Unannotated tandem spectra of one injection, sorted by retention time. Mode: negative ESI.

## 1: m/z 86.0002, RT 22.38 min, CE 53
30-70%:
72.573; 73.775; 82.999
70-100%:
86.000

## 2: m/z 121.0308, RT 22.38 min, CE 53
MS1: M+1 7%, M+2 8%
10-30%:
65.316; 78.471
70-100%:
121.031

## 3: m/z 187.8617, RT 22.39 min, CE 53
70-100%:
65.985; 74.483; 83.701; 100.141; 141.869; 159.880; 173.585

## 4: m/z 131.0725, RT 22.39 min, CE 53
30-70%:
56.193; 57.500; 68.285; 72.348; 72.677; 113.108; 119.802; 125.950
70-100%:
85.066

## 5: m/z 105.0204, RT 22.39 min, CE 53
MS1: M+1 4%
70-100%:
51.187; 51.628; 53.498; 55.579; 57.053; 57.229; 59.014

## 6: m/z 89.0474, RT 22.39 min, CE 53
30-70%:
87.009
70-100%:
71.014

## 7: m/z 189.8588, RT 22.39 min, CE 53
70-100%:
61.988; 68.628; 106.433; 109.539; 114.858

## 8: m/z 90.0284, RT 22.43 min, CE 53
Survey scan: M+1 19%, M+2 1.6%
0-10%:
62.207
70-100%:
90.028

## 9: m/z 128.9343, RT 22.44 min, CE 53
30-70%:
81.826; 84.392; 117.397
70-100%:
84.944

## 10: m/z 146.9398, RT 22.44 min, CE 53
0-10%:
57.030; 87.926; 102.950; 122.036; 123.949
10-30%:
89.025
70-100%:
61.988

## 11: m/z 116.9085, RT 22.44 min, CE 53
10-30%:
52.792; 55.165; 56.182; 68.720; 75.241
30-70%:
114.885
70-100%:
99.927

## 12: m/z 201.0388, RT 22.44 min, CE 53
10-30%:
50.810; 65.006; 71.348; 88.169; 90.643
70-100%:
89.025

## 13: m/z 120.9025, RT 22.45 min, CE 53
70-100%:
66.715; 71.178; 73.914; 97.578

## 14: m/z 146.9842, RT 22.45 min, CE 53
0-10%:
63.989; 87.926; 118.016
70-100%:
61.988

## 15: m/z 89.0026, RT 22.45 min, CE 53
30-70%:
87.009
70-100%:
71.014

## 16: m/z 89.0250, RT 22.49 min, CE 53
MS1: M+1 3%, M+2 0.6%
0-10%:
71.014; 87.009
70-100%:
89.025

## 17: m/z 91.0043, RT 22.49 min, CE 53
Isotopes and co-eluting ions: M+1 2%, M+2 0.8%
70-100%:
56.432; 73.165; 77.676

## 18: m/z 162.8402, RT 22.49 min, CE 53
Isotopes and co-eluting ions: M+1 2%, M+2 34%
10-30%:
51.077; 57.034; 81.974; 82.900; 83.080
70-100%:
162.840

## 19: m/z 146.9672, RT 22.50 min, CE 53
0-10%:
53.078; 71.014; 79.024; 102.950; 126.963
70-100%:
61.988

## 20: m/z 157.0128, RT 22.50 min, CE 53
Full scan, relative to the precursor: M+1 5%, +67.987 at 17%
10-30%:
66.555; 78.691; 108.746; 108.773; 136.063; 138.732; 141.705
70-100%:
89.025

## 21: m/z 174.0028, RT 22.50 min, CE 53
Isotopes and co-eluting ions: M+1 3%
0-10%:
54.949; 119.088; 119.105; 164.114
70-100%:
61.988

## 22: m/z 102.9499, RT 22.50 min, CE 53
10-30%:
91.925
30-70%:
57.034
70-100%:
59.014; 73.030

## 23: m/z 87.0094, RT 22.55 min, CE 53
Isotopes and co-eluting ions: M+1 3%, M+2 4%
10-30%:
53.770; 54.507; 70.186
70-100%:
87.009

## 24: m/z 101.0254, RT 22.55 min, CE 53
70-100%:
53.501; 56.402; 58.206; 59.543; 64.212; 65.755; 80.284; 86.908; 92.557

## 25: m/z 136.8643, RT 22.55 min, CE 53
10-30%:
82.056
70-100%:
93.035; 136.864

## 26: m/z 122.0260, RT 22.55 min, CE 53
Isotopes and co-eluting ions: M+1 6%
30-70%:
67.056; 93.082
70-100%:
94.031; 122.026

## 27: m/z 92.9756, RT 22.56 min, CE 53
70-100%:
61.566; 68.940; 79.251

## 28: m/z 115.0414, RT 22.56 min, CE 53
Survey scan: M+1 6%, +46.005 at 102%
70-100%:
50.762; 53.652; 60.113; 64.972; 65.366; 86.027; 94.033; 95.663

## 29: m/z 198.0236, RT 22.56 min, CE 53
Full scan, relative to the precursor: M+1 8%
30-70%:
53.003; 62.026; 63.070; 63.963; 91.976; 121.093
70-100%:
61.988

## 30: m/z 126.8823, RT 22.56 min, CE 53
30-70%:
54.079; 74.104; 94.903; 121.928
70-100%:
82.947

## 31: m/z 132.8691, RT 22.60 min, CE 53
0-10%:
53.629; 81.821; 91.747
70-100%:
132.869

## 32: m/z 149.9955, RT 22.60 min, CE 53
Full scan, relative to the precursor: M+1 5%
30-70%:
53.189; 58.727; 64.602; 91.979; 96.487; 107.306; 140.599
70-100%:
109.916; 145.256; 149.996

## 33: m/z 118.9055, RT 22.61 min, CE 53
30-70%:
60.023
70-100%:
57.499; 62.750; 63.751; 68.325; 71.143; 72.989; 73.783; 76.486; 81.022; 91.430; 112.732

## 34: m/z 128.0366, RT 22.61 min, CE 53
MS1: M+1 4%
30-70%:
88.050; 94.941; 118.054
70-100%:
70.048; 128.036

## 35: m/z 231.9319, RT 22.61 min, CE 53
30-70%:
56.160; 73.586
70-100%:
95.447; 103.804; 111.469; 204.362

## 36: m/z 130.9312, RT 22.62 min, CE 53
70-100%:
55.924; 58.186; 85.066; 109.159

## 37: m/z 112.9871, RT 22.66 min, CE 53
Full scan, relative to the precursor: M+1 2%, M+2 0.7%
0-10%:
50.485; 58.024; 59.380; 61.987; 62.557; 65.365; 87.236
70-100%:
68.996

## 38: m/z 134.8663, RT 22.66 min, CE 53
0-10%:
55.495; 60.519; 92.917; 94.014; 124.796
70-100%:
134.867

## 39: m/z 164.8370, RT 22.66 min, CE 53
30-70%:
51.208; 60.337; 64.059; 99.489; 126.223
70-100%:
164.837

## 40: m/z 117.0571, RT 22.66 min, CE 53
30-70%:
71.050; 73.030; 77.085
70-100%:
99.927

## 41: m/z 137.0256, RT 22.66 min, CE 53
10-30%:
65.040; 91.975
70-100%:
93.035

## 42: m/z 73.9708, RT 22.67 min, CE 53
70-100%:
54.798; 56.632

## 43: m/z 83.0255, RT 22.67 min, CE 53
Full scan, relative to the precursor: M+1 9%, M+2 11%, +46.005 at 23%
10-30%:
51.536; 51.652; 54.439; 75.738
30-70%:
81.042
70-100%:
83.026

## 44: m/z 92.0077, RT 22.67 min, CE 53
70-100%:
59.944; 66.090

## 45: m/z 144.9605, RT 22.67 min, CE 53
70-100%:
51.143; 60.867; 74.046

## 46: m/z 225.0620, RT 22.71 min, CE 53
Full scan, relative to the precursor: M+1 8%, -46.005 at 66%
70-100%:
58.061; 91.973; 92.898; 162.928

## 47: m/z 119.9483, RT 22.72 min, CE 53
10-30%:
55.970; 74.231; 77.893; 78.260; 78.456; 89.572
70-100%:
61.988

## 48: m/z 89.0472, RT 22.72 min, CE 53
10-30%:
72.993
30-70%:
87.009
70-100%:
71.014

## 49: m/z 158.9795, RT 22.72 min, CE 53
70-100%:
63.154; 112.656

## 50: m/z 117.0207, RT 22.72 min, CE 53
10-30%:
52.181; 61.629; 101.701
30-70%:
73.030; 83.737; 96.233
70-100%:
99.927

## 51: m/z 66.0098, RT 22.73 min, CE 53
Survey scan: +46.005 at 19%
0-10%:
51.719; 55.427; 55.660; 60.847; 64.482
70-100%:
66.010

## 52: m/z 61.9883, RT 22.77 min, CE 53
70-100%:
61.988

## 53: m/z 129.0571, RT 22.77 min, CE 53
30-70%:
79.920; 100.887; 115.951
70-100%:
84.944

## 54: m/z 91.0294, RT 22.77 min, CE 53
30-70%:
54.678; 59.646; 61.683
70-100%:
91.029

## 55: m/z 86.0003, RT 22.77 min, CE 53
10-30%:
58.225
30-70%:
76.918; 84.083; 84.423
70-100%:
86.000

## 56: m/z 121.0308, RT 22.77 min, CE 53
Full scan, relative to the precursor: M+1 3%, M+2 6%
10-30%:
65.294; 81.489
70-100%:
121.031

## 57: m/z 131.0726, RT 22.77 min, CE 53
70-100%:
57.533; 58.953; 59.715; 61.739; 62.587; 88.310; 126.330; 131.073

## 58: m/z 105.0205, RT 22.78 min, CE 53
70-100%:
50.635; 52.185; 58.704

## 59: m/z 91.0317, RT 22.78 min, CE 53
10-30%:
50.994; 52.553; 60.132; 62.846; 75.142; 75.701; 75.726
70-100%:
91.030

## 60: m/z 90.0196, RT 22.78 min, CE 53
70-100%:
50.212; 59.501; 61.689; 74.854

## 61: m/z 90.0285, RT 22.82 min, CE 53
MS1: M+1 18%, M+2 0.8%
0-10%:
51.780; 52.534; 60.267; 60.435; 72.017; 82.794
70-100%:
90.029

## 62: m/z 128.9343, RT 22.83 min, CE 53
30-70%:
56.110; 63.851; 67.449; 71.239; 75.385; 76.021
70-100%:
84.944

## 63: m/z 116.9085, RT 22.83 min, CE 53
30-70%:
70.998; 73.030
70-100%:
99.927

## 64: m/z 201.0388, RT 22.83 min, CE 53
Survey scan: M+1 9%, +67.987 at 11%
10-30%:
72.777
30-70%:
74.696; 75.692; 108.261
70-100%:
89.025

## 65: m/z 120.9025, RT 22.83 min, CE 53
30-70%:
57.031
70-100%:
91.975; 92.977

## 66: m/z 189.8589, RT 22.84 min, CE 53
70-100%:
60.003; 61.988; 89.988; 105.912

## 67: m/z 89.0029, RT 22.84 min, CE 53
30-70%:
87.009
70-100%:
71.014

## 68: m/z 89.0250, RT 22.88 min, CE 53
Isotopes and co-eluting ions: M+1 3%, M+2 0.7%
0-10%:
71.014; 87.009
70-100%:
89.025

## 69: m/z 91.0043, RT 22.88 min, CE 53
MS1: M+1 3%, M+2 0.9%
70-100%:
52.281; 60.501; 63.882; 68.804; 72.901

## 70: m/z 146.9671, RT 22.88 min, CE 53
0-10%:
75.987; 79.076; 87.926; 89.025
70-100%:
61.988

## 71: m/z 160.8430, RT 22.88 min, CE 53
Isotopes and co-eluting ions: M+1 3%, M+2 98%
10-30%:
102.975; 124.057
70-100%:
160.843

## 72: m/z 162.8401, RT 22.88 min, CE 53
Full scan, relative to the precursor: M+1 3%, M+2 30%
10-30%:
59.952; 68.291; 77.300; 81.214; 94.832; 111.493; 140.055; 158.293; 161.260
70-100%:
162.840

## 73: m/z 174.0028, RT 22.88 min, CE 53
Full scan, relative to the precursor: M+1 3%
0-10%:
55.331; 62.133; 64.496; 75.670; 78.733; 89.025; 99.927; 121.201
70-100%:
61.988

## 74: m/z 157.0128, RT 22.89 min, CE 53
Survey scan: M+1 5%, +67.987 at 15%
10-30%:
52.286; 59.200; 65.197; 114.809; 118.503; 129.069
70-100%:
89.025

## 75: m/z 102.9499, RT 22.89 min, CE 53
10-30%:
57.034; 91.977
30-70%:
73.030
70-100%:
59.014

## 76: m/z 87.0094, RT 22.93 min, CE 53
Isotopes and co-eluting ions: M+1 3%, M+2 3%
10-30%:
59.099; 63.455; 67.210
30-70%:
72.579
70-100%:
87.009

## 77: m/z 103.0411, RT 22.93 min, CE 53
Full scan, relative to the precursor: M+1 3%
10-30%:
93.915
30-70%:
57.034; 73.030
70-100%:
59.014; 103.041

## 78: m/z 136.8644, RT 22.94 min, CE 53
10-30%:
51.031; 51.918; 65.991; 68.058
30-70%:
136.864
70-100%:
93.036

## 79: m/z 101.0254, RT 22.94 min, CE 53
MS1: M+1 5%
70-100%:
63.973; 83.987; 91.974; 98.092

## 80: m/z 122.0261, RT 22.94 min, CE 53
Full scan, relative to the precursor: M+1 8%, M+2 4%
30-70%:
56.916; 61.988; 66.035; 66.888
70-100%:
94.031; 122.026

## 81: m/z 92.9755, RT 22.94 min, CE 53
30-70%:
50.769; 62.458
70-100%:
61.541; 64.007; 67.009; 70.974; 85.352

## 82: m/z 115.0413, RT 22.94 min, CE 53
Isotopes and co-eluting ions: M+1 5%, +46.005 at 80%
70-100%:
52.979; 80.190; 82.477; 88.584; 95.824; 102.937

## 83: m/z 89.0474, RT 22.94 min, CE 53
30-70%:
87.009
70-100%:
71.014

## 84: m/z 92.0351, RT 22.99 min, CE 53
0-10%:
70.245; 70.928
70-100%:
92.035

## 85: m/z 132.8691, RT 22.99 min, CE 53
0-10%:
81.999; 92.972; 126.033
70-100%:
132.869

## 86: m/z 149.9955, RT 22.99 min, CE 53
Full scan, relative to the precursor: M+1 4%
30-70%:
50.659; 54.148; 61.604; 76.152; 110.677
70-100%:
102.856; 106.006; 149.995

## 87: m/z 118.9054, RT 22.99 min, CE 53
70-100%:
50.185; 51.177; 53.849; 55.723; 100.873; 103.433; 116.128

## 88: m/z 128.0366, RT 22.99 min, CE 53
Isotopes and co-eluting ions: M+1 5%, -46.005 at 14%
30-70%:
74.911; 91.906; 106.039
70-100%:
124.997; 128.037

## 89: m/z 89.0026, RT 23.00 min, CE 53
70-100%:
71.014; 87.009

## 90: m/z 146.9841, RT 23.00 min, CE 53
0-10%:
86.866; 89.025; 102.950
70-100%:
61.988

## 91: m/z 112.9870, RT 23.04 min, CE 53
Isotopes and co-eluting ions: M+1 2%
0-10%:
52.221; 56.226; 60.116; 62.616; 66.680; 73.859; 74.929; 78.247; 80.679; 86.614; 95.671; 108.764; 112.987
70-100%:
68.996

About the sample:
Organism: Rattus norvegicus
MS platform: Thermo Q Exactive Orbitrap
Health: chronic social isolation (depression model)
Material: serum
Time: 3 weeks treatment
Treatment: vehicle (saline)
Sample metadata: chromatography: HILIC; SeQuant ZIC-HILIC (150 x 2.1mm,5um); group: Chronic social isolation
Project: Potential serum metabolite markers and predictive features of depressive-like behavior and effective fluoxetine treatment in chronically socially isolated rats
